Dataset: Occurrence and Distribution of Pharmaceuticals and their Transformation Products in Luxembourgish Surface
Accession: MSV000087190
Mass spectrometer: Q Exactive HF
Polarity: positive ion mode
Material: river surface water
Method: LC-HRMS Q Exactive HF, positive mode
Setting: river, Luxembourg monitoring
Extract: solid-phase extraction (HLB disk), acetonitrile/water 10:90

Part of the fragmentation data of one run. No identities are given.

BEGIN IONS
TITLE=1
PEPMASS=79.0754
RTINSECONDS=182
61.0108 34
62.0187 8
62.9901 4
63.9979 100
END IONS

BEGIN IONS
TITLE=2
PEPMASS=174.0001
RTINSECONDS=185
80.9451 1
116.9663 15
117.9663 5
130.9820 9
131.9535 8
131.9817 8
132.0810 4
144.9977 3
145.9971 8
156.0738 1
157.9969 5
159.0134 15
159.1043 1
159.9850 12
160.0139 100
END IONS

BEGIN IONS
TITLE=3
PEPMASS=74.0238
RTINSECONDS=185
56.0497 100
57.0338 3
57.0701 8
74.0238 7
END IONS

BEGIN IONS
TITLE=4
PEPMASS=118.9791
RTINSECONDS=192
56.9425 3
72.9372 4
74.9528 1
79.0543 3
90.9479 7
91.0544 100
102.9479 2
103.0544 1
104.9635 9
108.9584 2
117.0700 2
END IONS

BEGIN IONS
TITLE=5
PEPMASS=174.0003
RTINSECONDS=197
80.9452 1
81.9529 1
112.0476 1
116.9663 16
117.9663 6
130.9821 9
131.9535 9
131.9817 8
132.0810 5
144.9976 3
145.0890 1
145.9971 8
155.9815 1
156.9978 1
157.9969 4
159.0134 15
159.9849 14
160.0138 100
END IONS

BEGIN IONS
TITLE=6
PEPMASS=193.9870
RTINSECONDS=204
51.9795 28
58.0655 26
59.8960 30
62.9472 27
66.0336 28
135.0445 100
149.0600 44
165.9868 37
180.0769 68
END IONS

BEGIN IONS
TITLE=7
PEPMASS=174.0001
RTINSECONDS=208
80.9452 2
116.9663 16
117.9663 6
130.9820 9
131.9535 8
131.9817 8
132.0810 5
144.9977 3
145.9970 8
155.9822 1
156.0741 1
157.9969 5
159.0134 16
159.1047 1
159.9849 13
160.0137 100
END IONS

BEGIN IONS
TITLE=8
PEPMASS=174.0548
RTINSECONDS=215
86.0965 100
116.9663 9
117.9663 3
130.9820 5
131.9534 4
131.9816 3
132.0809 2
144.9976 2
145.9970 4
157.9968 2
159.0133 7
159.9848 7
160.0136 48
174.0552 51
END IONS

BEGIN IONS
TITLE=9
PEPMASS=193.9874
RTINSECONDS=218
58.0654 29
67.0718 26
135.0443 100
147.9697 42
149.0596 53
165.9874 39
166.1229 39
176.1077 43
184.8706 31
END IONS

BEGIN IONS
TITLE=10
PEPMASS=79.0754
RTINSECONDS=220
61.0108 34
62.0187 8
62.9901 4
63.9979 100
END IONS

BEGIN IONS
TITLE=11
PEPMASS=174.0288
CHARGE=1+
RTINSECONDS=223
80.9451 2
86.0965 20
116.9663 15
117.9662 6
130.9820 9
131.9534 8
131.9817 8
132.0809 5
144.9976 3
145.9972 8
156.0738 1
157.9971 5
159.0134 15
159.1044 1
159.9849 13
160.0138 100
174.0286 3
END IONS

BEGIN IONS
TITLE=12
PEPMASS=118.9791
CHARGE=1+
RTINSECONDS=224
56.9425 4
72.9372 6
74.9529 1
79.0543 3
88.9686 1
90.9478 8
91.0544 100
102.9478 3
104.9635 13
108.9582 2
117.0698 2
END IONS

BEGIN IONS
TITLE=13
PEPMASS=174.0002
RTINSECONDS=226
80.9451 1
86.0965 6
112.0474 1
116.9663 18
117.9662 6
130.9820 11
131.9534 10
131.9816 7
132.0809 4
144.9976 4
145.9971 9
155.9821 1
156.0738 1
157.9970 5
159.0134 16
159.9848 16
160.0137 100
END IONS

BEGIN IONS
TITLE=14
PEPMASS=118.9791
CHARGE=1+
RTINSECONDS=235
56.9425 4
72.9373 5
79.0544 3
90.9478 9
91.0544 100
102.9479 2
104.9636 12
108.9584 2
117.0700 2
END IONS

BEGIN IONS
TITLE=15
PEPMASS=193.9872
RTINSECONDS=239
58.0655 62
83.0283 48
110.8730 50
115.1285 54
124.0761 72
130.8804 48
135.0440 100
149.0603 70
166.0505 58
176.1072 57
END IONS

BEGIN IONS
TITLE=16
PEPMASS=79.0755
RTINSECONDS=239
61.0109 34
62.0187 9
62.9901 3
63.9979 100
END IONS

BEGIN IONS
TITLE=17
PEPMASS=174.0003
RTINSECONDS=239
80.9452 2
81.9530 1
86.0966 4
116.9664 16
117.9663 5
130.9821 10
131.9535 8
131.9817 8
132.0810 5
144.9977 3
145.9970 7
157.9969 5
159.0134 15
159.9850 14
160.0139 100
END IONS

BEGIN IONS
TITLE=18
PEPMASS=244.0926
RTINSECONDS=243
180.0633 21
181.0661 100
197.0898 5
198.0933 28
END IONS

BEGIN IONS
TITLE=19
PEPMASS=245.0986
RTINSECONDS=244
180.0633 88
181.0667 27
182.0686 100
197.0898 24
198.0935 5
199.0955 24
245.1002 21
END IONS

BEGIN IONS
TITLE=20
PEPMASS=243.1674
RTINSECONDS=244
180.0631 100
197.0898 29
END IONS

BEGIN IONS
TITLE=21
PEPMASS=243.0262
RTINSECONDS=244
180.0631 100
197.0898 29
END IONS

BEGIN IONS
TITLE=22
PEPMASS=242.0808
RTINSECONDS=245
60.0445 1
69.0336 1
69.0700 2
148.9697 1
180.0633 100
183.1745 1
186.1360 2
197.0899 26
214.1312 6
214.2167 12
END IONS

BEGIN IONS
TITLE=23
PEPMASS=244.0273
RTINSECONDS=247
180.0634 21
181.0662 100
197.0898 4
198.0934 27
END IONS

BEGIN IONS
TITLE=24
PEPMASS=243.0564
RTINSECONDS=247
180.0631 100
197.0897 30
END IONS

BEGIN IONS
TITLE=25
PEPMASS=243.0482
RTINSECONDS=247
180.0631 100
197.0898 29
END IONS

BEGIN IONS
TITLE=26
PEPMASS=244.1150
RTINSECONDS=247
180.0635 21
181.0661 100
197.0899 4
198.0934 26
END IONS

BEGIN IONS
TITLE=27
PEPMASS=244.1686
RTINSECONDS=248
180.0634 21
181.0663 100
197.0899 4
198.0935 27
END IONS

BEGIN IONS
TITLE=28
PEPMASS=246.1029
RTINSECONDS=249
85.0844 1
180.0633 23
181.0668 100
182.0694 17
183.0715 54
197.0900 3
198.0936 29
199.0964 4
200.0984 14
246.1033 20
END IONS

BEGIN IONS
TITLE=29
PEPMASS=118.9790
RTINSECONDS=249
56.9425 3
60.0766 1
72.9371 3
74.9528 1
79.0543 3
90.9478 4
91.0544 100
102.9478 2
104.9635 6
117.0700 2
END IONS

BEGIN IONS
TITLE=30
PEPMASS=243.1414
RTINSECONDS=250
180.0631 100
197.0898 29
END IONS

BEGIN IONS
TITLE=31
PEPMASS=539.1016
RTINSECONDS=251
61.0591 1
84.0809 1
89.9639 3
90.9478 1
101.9638 4
119.9745 1
158.0263 7
160.0221 35
173.0372 2
178.0327 20
180.0633 17
192.0487 1
197.0899 16
207.0085 1
229.0271 7
243.0952 26
247.0178 7
250.0209 1
251.0087 2
252.0167 2
253.0247 26
254.0082 2
267.0237 1
269.0195 20
271.0352 84
282.9907 1
285.0138 4
297.0145 45
314.0275 1
315.0250 100
329.0404 4
366.9179 1
522.6550 1
539.1030 3
END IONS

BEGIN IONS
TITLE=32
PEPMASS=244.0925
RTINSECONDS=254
180.0634 21
181.0664 100
197.0899 4
198.0934 28
END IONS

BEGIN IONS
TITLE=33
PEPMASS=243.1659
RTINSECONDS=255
180.0632 100
197.0898 28
END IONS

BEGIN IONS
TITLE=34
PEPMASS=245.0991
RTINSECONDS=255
143.0857 1
180.0633 100
181.0668 27
182.0690 93
197.0900 27
198.0935 6
199.0958 24
245.1003 23
END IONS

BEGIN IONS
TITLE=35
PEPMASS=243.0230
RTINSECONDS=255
180.0631 100
197.0898 29
END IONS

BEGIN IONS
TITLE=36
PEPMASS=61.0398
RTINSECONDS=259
61.0109 11
61.0286 34
61.0399 100
61.0650 29
61.0844 17
END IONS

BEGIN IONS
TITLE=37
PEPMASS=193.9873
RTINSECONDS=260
58.0654 45
60.9512 26
104.9006 28
110.0603 28
127.9769 30
135.0443 100
148.0754 39
149.0601 33
165.9866 36
166.0862 31
177.1037 27
END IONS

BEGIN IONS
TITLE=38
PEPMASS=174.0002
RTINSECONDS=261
80.9452 2
81.9530 1
86.0965 2
112.0474 1
113.9430 1
116.9663 20
117.9662 6
130.9820 11
131.9535 10
131.9817 8
132.0809 5
144.9977 3
145.9971 8
156.0735 1
157.9969 4
159.0134 17
159.9849 17
160.0137 100
END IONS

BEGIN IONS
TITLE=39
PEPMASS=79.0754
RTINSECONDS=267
61.0108 34
62.0186 9
62.9901 4
63.9979 100
END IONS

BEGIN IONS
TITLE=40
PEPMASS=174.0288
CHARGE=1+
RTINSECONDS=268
80.9451 2
81.9529 1
86.0966 2
112.0477 1
116.9663 17
117.9662 6
130.9820 10
131.9534 9
131.9817 8
132.0809 5
144.9977 4
145.9969 7
157.9970 5
159.0134 15
159.1042 1
159.9849 15
160.0137 100
174.0298 3
END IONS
